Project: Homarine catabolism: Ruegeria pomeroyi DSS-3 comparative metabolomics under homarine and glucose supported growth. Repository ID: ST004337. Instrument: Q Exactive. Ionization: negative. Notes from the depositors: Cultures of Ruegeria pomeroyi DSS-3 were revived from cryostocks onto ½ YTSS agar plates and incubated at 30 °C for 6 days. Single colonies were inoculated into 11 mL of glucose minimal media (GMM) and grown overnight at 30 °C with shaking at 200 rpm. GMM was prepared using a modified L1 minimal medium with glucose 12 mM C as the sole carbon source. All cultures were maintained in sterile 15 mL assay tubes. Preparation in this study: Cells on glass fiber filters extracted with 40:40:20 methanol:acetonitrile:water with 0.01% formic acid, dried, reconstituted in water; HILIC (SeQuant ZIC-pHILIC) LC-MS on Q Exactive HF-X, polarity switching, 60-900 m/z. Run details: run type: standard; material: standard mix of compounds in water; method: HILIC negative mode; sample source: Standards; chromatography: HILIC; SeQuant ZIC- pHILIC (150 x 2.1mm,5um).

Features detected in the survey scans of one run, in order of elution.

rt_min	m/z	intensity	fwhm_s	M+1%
23.52	192.0884	4.1e4	11	-
23.55	77.0132	5.8e4	10	-
23.55	149.0823	5.5e4	7	-
23.55	124.0028	4.6e4	7	-
23.56	61.0006	3.5e5	50	-
23.56	215.0933	5.1e4	12	-
23.58	241.0841	8.7e4	28	-
23.58	140.0537	4.8e4	7	-
23.59	137.0457	2.8e5	22	-
23.59	167.0646	6.0e4	16	-
23.59	182.0464	5.9e4	9	-
23.61	161.0348	6.6e4	10	-
23.62	156.9074	1.5e5	28	-
23.62	61.0168	1.4e5	6	-
23.62	134.9597	1.1e5	73	-
23.62	61.0269	6.9e4	10	-
23.62	132.0385	6.2e4	10	-
23.62	185.0562	5.0e4	11	-
23.64	204.0886	1.2e5	55	-
23.64	172.9696	6.6e4	22	-
23.64	256.2365	4.5e4	4	-
23.65	120.0192	3.9e5	25	-
23.65	112.0028	2.2e5	15	-
23.65	141.0489	6.7e4	9	-
23.65	215.0682	6.6e4	6	-
23.65	163.0697	6.6e4	7	-
23.65	114.0297	6.0e4	19	-
23.67	119.0603	1.2e5	38	-
23.67	196.0622	8.8e4	24	-
23.67	178.0250	7.6e4	28	-
23.68	135.0189	3.1e5	26	-
23.68	229.0729	1.1e5	51	-
23.68	64.0054	7.3e4	5	-
23.68	119.0432	5.8e4	6	-
23.68	82.0479	5.2e4	9	-
23.68	137.0710	5.1e4	19	-
23.70	226.0730	9.8e4	40	-
23.70	109.0224	6.2e4	6	-
23.72	61.0010	3.4e5	16	-
23.72	114.0548	6.9e4	14	-
23.73	108.0079	6.8e4	16	-
23.73	167.0648	6.5e4	7	-
23.73	112.0265	6.3e4	20	-
23.73	119.0477	6.2e4	7	-
23.75	123.0300	2.3e5	13	-
23.75	165.0773	1.7e5	21	-
23.75	169.0512	1.2e5	8	-
23.75	184.0621	1.2e5	14	-
23.75	246.0996	1.1e5	40	-
23.75	200.0669	8.6e4	8	-
23.75	204.0772	8.1e4	12	-
23.75	161.0541	7.4e4	7	-
23.75	145.0397	7.1e4	28	-
23.75	152.0821	6.9e4	16	-
23.75	136.0392	6.7e4	12	-
23.76	135.0553	3.3e5	101	-
23.76	87.0187	2.7e5	32	-
23.76	173.0824	2.3e5	41	-
23.76	163.0505	1.5e5	13	-
23.76	146.0543	1.4e5	17	-
23.76	174.0300	1.4e5	8	-
23.76	258.0997	1.1e5	13	-
23.76	230.1044	1.1e5	61	-
23.76	162.0776	1.0e5	88	-
23.76	226.7882	9.9e4	47	-
23.76	122.0712	9.1e4	34	-
23.76	184.0357	8.1e4	14	-
23.76	234.0631	8.1e4	9	-
23.76	160.9091	8.0e4	4	-
23.76	80.0241	7.9e4	6	-
23.76	183.0516	7.9e4	15	-
23.76	237.0626	7.8e4	7	-
23.76	186.0666	7.2e4	7	-
23.76	158.0714	7.1e4	28	-
23.76	289.1053	5.8e4	6	-
23.78	153.0489	9.5e4	19	-
23.78	145.0246	7.0e4	14	-
23.79	87.0075	3.9e5	44	-
23.79	234.0994	7.7e4	12	-
23.79	124.0222	5.5e4	15	-
23.81	64.0054	7.5e4	11	-
23.81	178.0251	7.0e4	6	-
23.82	68.0241	5.8e4	14	-
23.84	61.0165	1.6e5	13	-
23.84	141.0004	7.8e4	26	-
23.84	179.0648	6.4e4	15	-
23.84	71.0239	5.9e4	5	-
23.85	82.0160	1.1e5	12	-
23.85	125.0538	6.9e4	14	-
23.87	124.9981	6.4e4	14	-
23.88	61.0166	1.9e5	4	-
23.88	251.0784	9.8e4	9	-
23.90	171.1382	8.0e4	21	-
23.90	185.0561	6.2e4	8	-
23.91	96.0555	2.0e5	85	-
23.91	106.0158	1.1e5	6	-
23.91	210.0781	1.1e5	11	-
23.91	139.0614	9.4e4	29	-
23.91	205.0361	7.9e4	6	-
23.91	220.0724	7.5e4	21	-
23.91	136.0393	7.2e4	4	-
23.91	120.0318	6.3e4	6	-
23.91	129.0658	4.9e4	8	-
23.93	151.0696	8.0e4	26	-
23.93	278.0894	6.5e4	6	-
23.93	94.0115	5.9e4	10	-
23.93	162.0413	5.8e4	6	-
23.95	61.0167	1.9e5	4	-
23.95	214.0789	8.2e4	11	-
23.95	234.0993	8.1e4	40	-
23.95	191.9750	7.3e4	14	-
23.95	195.0407	5.0e4	8	-
23.96	165.0490	1.1e5	30	-
23.96	181.0360	8.4e4	8	-
23.96	272.9243	6.8e4	9	-
23.96	208.0835	5.8e4	10	-
23.98	92.0323	2.1e5	87	-
23.98	222.0629	7.0e4	6	-
23.98	73.0395	5.7e4	14	-
23.99	82.9597	7.1e4	6	-
24.01	169.0511	6.9e4	32	-
24.02	93.0445	1.2e5	36	-
24.02	234.0630	1.0e5	22	-
24.02	96.9589	8.6e4	16	-
24.02	200.0937	7.8e4	10	-
24.04	162.0494	5.7e4	11	-
24.06	61.0024	1.6e5	4	-
24.06	144.0194	1.3e5	36	-
24.06	167.0647	1.0e5	65	-
24.06	120.0272	9.9e4	29	-
24.06	151.0697	8.4e4	25	-
24.06	196.0621	8.2e4	8	-
24.06	67.0006	6.9e4	19	-
24.06	103.0290	6.5e4	13	-
24.06	158.0715	5.8e4	8	-
24.07	61.9981	1.2e5	8	-
24.07	141.0489	6.2e4	9	-
24.07	259.0950	5.9e4	7	-
24.09	137.0457	3.7e5	36	-
24.09	247.0836	7.7e4	32	-
24.09	119.0477	5.8e4	17	-
24.10	192.0522	1.1e5	66	-
24.10	107.0370	1.0e5	63	-
24.10	106.0156	1.0e5	13	-
24.10	64.0181	8.3e4	7	-
24.10	155.0089	8.3e4	11	-
24.10	139.0332	8.2e4	11	-
24.12	84.9894	8.3e4	58	-
24.12	125.0538	7.7e4	12	-
24.12	274.0945	6.6e4	8	-
24.12	156.0294	6.6e4	16	-
24.13	175.0253	7.6e4	24	-
24.15	70.0286	9.6e4	18	-
24.15	162.0412	7.6e4	13	-
24.15	185.0824	6.8e4	8	-
24.16	93.0195	8.7e4	49	-
24.16	146.0458	8.3e4	33	-
24.16	242.0682	8.2e4	38	-
24.16	156.9075	8.1e4	6	-
24.16	257.0790	7.2e4	6	-
24.18	181.0724	1.9e5	85	-
24.18	201.0412	8.3e4	53	-
24.18	151.0333	7.7e4	20	-
24.19	102.0548	1.8e5	60	-
24.19	164.0569	1.1e5	48	-
24.19	64.0054	1.0e5	17	-
24.19	124.0268	7.1e4	12	-
24.19	237.0991	6.6e4	7	-
24.19	101.9821	6.6e4	8	-
24.19	123.9224	5.5e4	6	-
24.21	79.0289	2.5e5	85	-
24.21	121.0284	1.2e5	20	-
24.21	176.0651	1.2e5	48	-
24.21	142.0499	1.1e5	27	-
24.21	137.0710	7.6e4	6	-
24.21	115.0218	7.3e4	12	-
24.21	114.0549	6.2e4	6	-
24.21	123.9671	5.1e4	10	-
24.23	124.0141	3.0e5	68	-
24.23	104.0242	2.7e5	41	-
24.23	90.0184	1.5e5	19	-
24.23	274.0945	8.3e4	9	-
24.23	143.0703	6.8e4	17	-
24.23	61.0084	6.1e4	7	-
24.26	61.0169	1.7e5	12	-
24.26	226.7857	7.5e4	8	-
24.27	215.0681	7.0e4	18	-
24.29	262.0946	9.7e4	39	-
24.29	250.0945	8.8e4	49	-
24.29	204.0772	7.7e4	27	-
24.29	63.9994	7.5e4	8	-
24.29	192.0885	7.4e4	7	-
24.29	171.1382	7.0e4	6	-
24.29	278.0894	6.6e4	12	-
24.29	163.0696	6.4e4	8	-
24.30	161.0348	9.4e4	27	-
24.30	111.9879	8.1e4	37	-
24.30	155.0565	7.8e4	26	-
24.30	82.9597	7.0e4	11	-
24.30	131.9904	6.9e4	14	-
